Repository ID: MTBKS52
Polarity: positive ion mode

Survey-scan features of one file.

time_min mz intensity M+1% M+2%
0.79 122.922 1.2e3 - -
0.79 542.725 5.6e2 - -
0.79 208.884 5.6e2 - -
0.79 458.766 5.1e2 - -
0.79 544.725 3.1e2 - -
0.79 124.923 2.3e2 - -
0.79 532.709 2.3e2 - -
0.79 634.643 1.9e2 - -
0.79 294.843 1.4e2 - -
0.79 622.636 1.2e2 - -
0.79 808.539 1.2e2 - -
0.79 958.483 1.1e2 - -
0.79 546.725 8.7e1 - -
0.79 1212.371 8.7e1 - -
0.79 1128.415 7.9e1 - -
0.79 207.891 7.4e1 - -
0.79 858.543 7.4e1 - -
0.80 708.591 1.0e2 - -
0.81 208.971 1.4e3 - -
0.81 112.896 4.3e2 - -
0.82 175.119 2.7e2 - -
0.83 104.100 6.3e2 - -
0.83 171.017 4.2e2 - -
0.83 185.033 3.7e2 - -
0.83 204.870 1.3e2 - -
0.83 105.110 9.9e1 - -
0.84 484.705 1.0e2 - -
0.85 258.109 2.0e2 - -
0.85 310.824 1.2e2 - -
0.85 133.060 8.6e1 - -
0.85 148.058 5.3e2 14 -
0.85 130.047 4.1e2 - -
0.85 102.054 1.1e2 - -
0.86 104.070 1.8e2 - -
0.86 203.054 9.1e1 - -
0.87 147.075 3.1e2 - -
0.87 219.025 2.3e2 9 -
0.87 177.062 7.4e1 - -
0.88 215.019 2.5e2 - -
0.90 455.109 1.3e3 20 15
0.90 138.053 3.3e2 - -
0.90 439.137 1.3e2 - -
0.91 293.059 9.8e2 - -
0.91 517.006 2.2e2 - -
0.91 294.066 1.4e2 - -
0.92 490.176 2.5e2 - -
0.92 489.189 1.9e2 - -
0.92 366.108 1.3e2 - -
0.93 381.061 3.5e3 - -
0.93 348.066 1.0e3 14 -
0.93 365.100 7.3e2 - -
0.93 543.127 6.6e2 - -
0.93 723.191 5.6e2 28 14
0.93 276.118 3.9e2 - -
0.93 335.063 3.9e2 - -
0.93 325.109 3.3e2 - -
0.93 116.069 3.2e2 - -
0.93 1065.310 2.3e2 - -
0.93 127.038 1.6e2 - -
0.93 783.206 1.3e2 - -
0.93 161.093 1.1e2 - -
0.93 261.037 1.1e2 - -
0.93 123.056 1.1e2 - -
0.93 545.129 1.1e2 - -
0.93 145.051 1.0e2 - -
0.93 163.061 8.7e1 - -
0.93 738.143 8.6e1 - -
0.93 324.059 7.4e1 - -
0.94 382.073 1.0e3 - -
0.94 383.075 8.2e2 18 -
0.94 707.211 1.8e2 - -
0.94 673.171 1.4e2 - -
0.94 484.116 1.3e2 23 -
0.94 476.159 8.8e1 - -
0.94 527.152 8.5e1 - -
0.94 136.061 7.3e1 - -
0.94 322.082 7.2e1 - -
0.95 263.014 4.6e2 12 -
0.95 460.199 2.6e2 24 -
0.95 643.166 1.6e2 - -
0.95 247.041 1.2e2 - -
0.95 613.145 7.1e1 - -
0.96 229.156 7.5e1 - -
0.96 277.030 1.7e2 - -
0.96 517.001 1.6e2 - -
0.98 118.084 3.2e2 9 -
0.99 242.987 7.1e2 - -
0.99 280.946 1.4e2 - -
0.99 623.060 8.2e1 - -
0.99 244.990 7.8e1 - -
0.99 243.995 7.3e1 - -
1.00 169.014 7.5e1 - -
1.01 227.018 8.8e1 - -
1.33 118.086 2.8e2 10 -
1.33 277.032 1.0e2 - -
1.33 484.114 1.0e2 - -
1.34 348.066 7.6e2 20 -
1.43 133.032 8.7e1 - -
1.44 133.034 8.9e1 - -
1.45 150.058 1.6e2 - -
1.50 461.970 8.7e1 - -
1.50 143.034 8.0e1 - -
1.51 242.989 3.2e2 - -
1.51 169.013 3.2e2 11 4
1.51 227.015 2.5e2 - -
1.51 449.973 1.3e2 47 -
1.51 113.024 1.2e2 - -
1.51 141.018 8.4e1 11 -
1.51 405.982 8.3e1 - -
1.53 393.981 2.4e2 16 -
1.53 437.971 2.1e2 - -
1.53 139.002 2.0e2 - -
1.54 129.018 2.0e2 - -
1.54 438.978 1.7e2 - -
1.54 215.015 1.4e2 - -
1.56 337.088 1.8e2 29 -
1.81 123.043 3.7e2 10 -
1.82 330.062 8.9e1 18 -
1.83 322.082 3.2e2 30 -
1.83 643.166 2.4e2 30 15
1.83 514.124 7.6e1 - -
1.84 332.136 1.2e2 - -
1.86 229.155 8.0e1 - -
1.86 113.034 7.0e1 - -
1.89 136.075 2.4e2 - -
1.89 307.077 1.9e2 - -
1.89 613.152 1.9e2 26 13
1.90 182.078 6.4e2 17 -
1.90 165.053 4.5e2 16 -
1.90 101.023 1.4e2 12 -
1.90 147.044 1.2e2 - -
1.90 346.055 1.1e2 - -
1.96 133.106 7.4e1 - -
1.97 132.097 5.4e2 - -
1.97 348.069 2.6e2 - -
2.00 269.106 3.7e2 20 -
2.00 136.061 3.5e2 10 -
2.05 133.105 9.5e1 - -
2.05 132.095 6.7e2 - -
2.06 152.056 1.1e2 - -
2.06 284.101 7.0e1 - -
2.12 346.112 9.0e1 - -
2.14 334.161 9.8e1 - -
2.18 229.154 9.9e1 - -
2.20 261.141 7.5e1 - -
2.28 335.131 7.0e1 - -
2.44 305.123 1.0e2 16 -
2.48 247.129 1.4e2 - -
2.56 167.090 3.1e2 - -
2.56 121.083 2.3e2 - -
2.56 131.049 1.1e2 - -
2.56 103.054 8.1e1 - -
2.56 149.058 7.9e1 - -
2.69 281.150 1.4e2 - -
2.72 220.116 4.7e2 - -
2.75 219.134 1.9e2 - -
2.86 259.042 1.0e2 - -
2.86 219.050 9.2e1 - -
2.87 203.137 1.5e2 - -
2.87 233.151 1.2e2 - -
2.93 319.136 1.9e2 - -
2.94 474.170 5.0e2 22 -
2.95 243.136 7.6e1 - -
3.05 298.097 1.3e2 - -
3.07 501.120 1.4e2 - -
3.09 231.169 9.1e1 - -
3.11 235.145 1.4e2 - -
3.12 229.153 7.7e1 - -
3.15 448.191 6.2e2 23 -
3.22 205.095 5.8e2 17 -
3.22 189.071 2.5e2 - -
3.22 146.061 7.0e1 - -
3.23 593.195 1.4e2 - -
3.24 307.165 1.3e2 21 -
3.25 307.169 1.2e2 24 -
3.28 561.238 2.0e2 27 -
3.32 338.087 3.2e2 22 -
3.36 757.218 1.2e2 - -
3.37 231.170 2.5e2 - -
3.37 730.163 7.4e1 34 -
3.48 787.227 1.1e2 - -
3.48 158.962 9.9e1 - -
3.52 611.158 1.1e2 36 -
3.56 347.128 2.1e2 - -
3.60 295.127 7.1e1 - -
3.62 603.128 1.4e2 22 -
3.62 1162.290 8.6e1 - -
3.63 581.141 4.6e3 36 10
3.63 580.140 1.3e2 - -
3.63 563.138 1.1e2 - -
3.64 436.172 1.3e2 21 -
3.64 613.131 8.6e1 - -
3.67 177.055 1.1e2 - -
3.69 467.117 7.9e1 - -
3.72 401.157 9.6e1 - -
3.81 595.160 4.0e2 31 13
3.81 265.153 8.8e1 - -
3.81 613.146 9.2e1 - -
3.83 580.135 1.1e2 - -
3.86 727.207 1.1e2 - -
